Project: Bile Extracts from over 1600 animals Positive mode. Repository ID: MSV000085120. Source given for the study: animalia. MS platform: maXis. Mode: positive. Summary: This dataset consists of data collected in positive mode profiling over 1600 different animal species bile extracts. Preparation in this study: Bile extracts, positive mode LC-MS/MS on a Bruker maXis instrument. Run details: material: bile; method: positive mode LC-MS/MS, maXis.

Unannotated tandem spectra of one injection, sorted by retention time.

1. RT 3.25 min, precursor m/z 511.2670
#m/z (Th) | INTENSITY
126.024 | 100
136.078 | 8
144.103 | 9
145.057 | 15
148.006 | 12
148.077 | 9
161.134 | 18
162.110 | 11
162.140 | 9
163.121 | 7
174.050 | 7
179.152 | 17
183.138 | 14
185.140 | 11
189.132 | 38
190.126 | 7
206.150 | 8
207.137 | 14
209.130 | 11
224.074 | 7
225.136 | 12
243.162 | 15
271.056 | 23
281.170 | 10
302.107 | 10
304.163 | 14
308.151 | 26
309.159 | 10
323.235 | 9
332.159 | 9
351.020 | 10
385.271 | 24
386.243 | 90
387.254 | 24
388.131 | 11
511.268 | 89

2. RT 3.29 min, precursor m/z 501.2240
#m/z (Th) | INTENSITY
126.019 | 3
144.104 | 6
148.006 | 100
149.012 | 5
150.009 | 3
232.132 | 10
233.117 | 3
316.150 | 9
317.134 | 29
318.137 | 6
340.113 | 12
341.114 | 2
358.132 | 4
372.143 | 15
373.145 | 3
442.149 | 25
443.132 | 3
443.168 | 4
485.157 | 2
501.223 | 23

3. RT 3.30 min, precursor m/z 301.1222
#m/z (Th) | INTENSITY
162.053 | 11
170.104 | 8
172.114 | 6
184.098 | 11
185.107 | 7
186.096 | 8
187.080 | 7
195.094 | 7
197.074 | 7
198.080 | 14
199.087 | 7
200.106 | 13
210.098 | 9
211.090 | 12
212.068 | 8
212.099 | 23
213.071 | 13
213.102 | 34
214.107 | 10
225.063 | 11
225.104 | 6
226.074 | 63
227.081 | 16
227.117 | 42
228.070 | 10
228.101 | 19
229.108 | 10
238.093 | 6
240.089 | 30
241.096 | 100
242.100 | 11
255.113 | 42
256.095 | 46
257.100 | 13
283.107 | 16
284.114 | 6

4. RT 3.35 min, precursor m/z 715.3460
#m/z (Th) | INTENSITY
98.064 | 2
126.028 | 3
126.057 | 32
127.060 | 4
138.056 | 52
139.060 | 4
140.067 | 3
144.066 | 16
168.068 | 27
169.071 | 5
171.081 | 2
186.025 | 2
186.077 | 36
187.084 | 6
204.087 | 100
205.089 | 11
208.068 | 3
222.101 | 5
227.149 | 3
333.222 | 4
351.220 | 8
368.114 | 3
476.235 | 6
477.254 | 4

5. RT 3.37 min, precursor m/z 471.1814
#m/z (Th) | INTENSITY
107.090 | 11
109.099 | 7
111.039 | 8
117.074 | 11
119.085 | 17
123.084 | 17
126.024 | 100
133.105 | 8
134.114 | 8
137.098 | 14
147.122 | 9
159.115 | 8
161.135 | 14
173.145 | 8
175.150 | 34
177.160 | 10
185.131 | 41
188.158 | 8
193.152 | 8
203.146 | 51
204.150 | 9
205.159 | 14
221.154 | 93
234.113 | 9
239.170 | 8
248.201 | 11
249.112 | 9
258.094 | 9
300.168 | 8
302.081 | 9
318.185 | 8
328.158 | 24
330.171 | 42
343.199 | 8
346.166 | 19
347.169 | 9

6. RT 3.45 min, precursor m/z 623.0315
#m/z (Th) | INTENSITY
287.946 | 4
289.942 | 6
290.929 | 4
331.955 | 12
351.961 | 8
353.955 | 5
393.969 | 20
395.963 | 5
413.976 | 12
415.972 | 13
455.988 | 17
457.981 | 7
475.995 | 22
477.989 | 37
478.982 | 5
540.006 | 94
541.014 | 13
558.017 | 30
559.023 | 5
623.032 | 100

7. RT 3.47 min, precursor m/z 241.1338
#m/z (Th) | INTENSITY
97.034 | 2
108.015 | 19
109.004 | 2
109.103 | 4
125.009 | 2
125.087 | 4
126.024 | 100
127.031 | 8
128.021 | 5
144.105 | 8
145.079 | 3
149.131 | 6
151.126 | 2
162.105 | 3
167.144 | 6
172.052 | 3
172.093 | 5
180.056 | 4
183.069 | 2
195.138 | 3
198.065 | 4
199.084 | 3
213.116 | 3
216.075 | 14
231.156 | 5
238.178 | 3

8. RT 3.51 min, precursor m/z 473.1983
#m/z (Th) | INTENSITY
95.089 | 8
108.016 | 3
109.107 | 4
110.102 | 3
121.104 | 3
124.111 | 3
126.024 | 56
138.129 | 5
152.142 | 4
177.163 | 6
187.147 | 2
194.192 | 25
195.178 | 6
204.175 | 3
218.091 | 2
222.190 | 6
223.171 | 6
240.195 | 33
241.200 | 6
259.191 | 5
266.210 | 13
284.224 | 10
302.176 | 22
303.181 | 4
320.191 | 3
330.066 | 2
330.171 | 100
331.177 | 22
332.167 | 6
348.186 | 21
349.188 | 3

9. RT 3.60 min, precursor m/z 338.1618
#m/z (Th) | INTENSITY
95.090 | 13
107.083 | 9
108.017 | 8
110.103 | 8
123.114 | 8
126.024 | 100
147.080 | 8
149.107 | 12
149.136 | 10
158.055 | 13
159.122 | 7
165.167 | 9
166.161 | 22
171.116 | 10
175.114 | 7
183.119 | 8
187.101 | 9
197.134 | 11
199.153 | 14
204.103 | 27
208.069 | 8
209.106 | 13
209.138 | 37
210.129 | 11
212.166 | 8
213.165 | 9
223.151 | 7
225.120 | 10
236.135 | 7
274.153 | 13
287.193 | 10
293.134 | 8
302.089 | 9
302.120 | 10
302.146 | 20
333.219 | 8

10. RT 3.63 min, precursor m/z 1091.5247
#m/z (Th) | INTENSITY
335.238 | 5
337.252 | 7
339.266 | 2
460.251 | 22
461.254 | 6
462.266 | 68
463.270 | 14
464.281 | 100
465.286 | 24
466.282 | 5
476.247 | 2
478.260 | 25
479.268 | 7
480.276 | 42
481.280 | 7
482.291 | 32
483.300 | 8
494.253 | 4
496.273 | 29
497.276 | 8
498.288 | 38
499.290 | 6
500.301 | 33
501.300 | 6
502.300 | 5
514.284 | 23
515.288 | 6
516.296 | 16
517.303 | 3
520.310 | 3
556.334 | 2
1013.585 | 6
1014.595 | 3
1015.598 | 11
1016.603 | 3

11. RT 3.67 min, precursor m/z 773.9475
#m/z (Th) | INTENSITY
319.241 | 3
337.251 | 15
338.254 | 4
462.266 | 100
463.269 | 30
464.268 | 8
480.276 | 44
481.279 | 13
482.278 | 4
498.286 | 29
499.289 | 9
500.290 | 3
516.298 | 11
517.299 | 3

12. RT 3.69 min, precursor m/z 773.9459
#m/z (Th) | INTENSITY
319.241 | 2
337.251 | 15
338.255 | 4
462.265 | 100
463.268 | 31
464.268 | 8
480.275 | 42
481.279 | 13
482.277 | 4
498.287 | 28
499.289 | 9
500.290 | 3
516.298 | 10
517.301 | 3
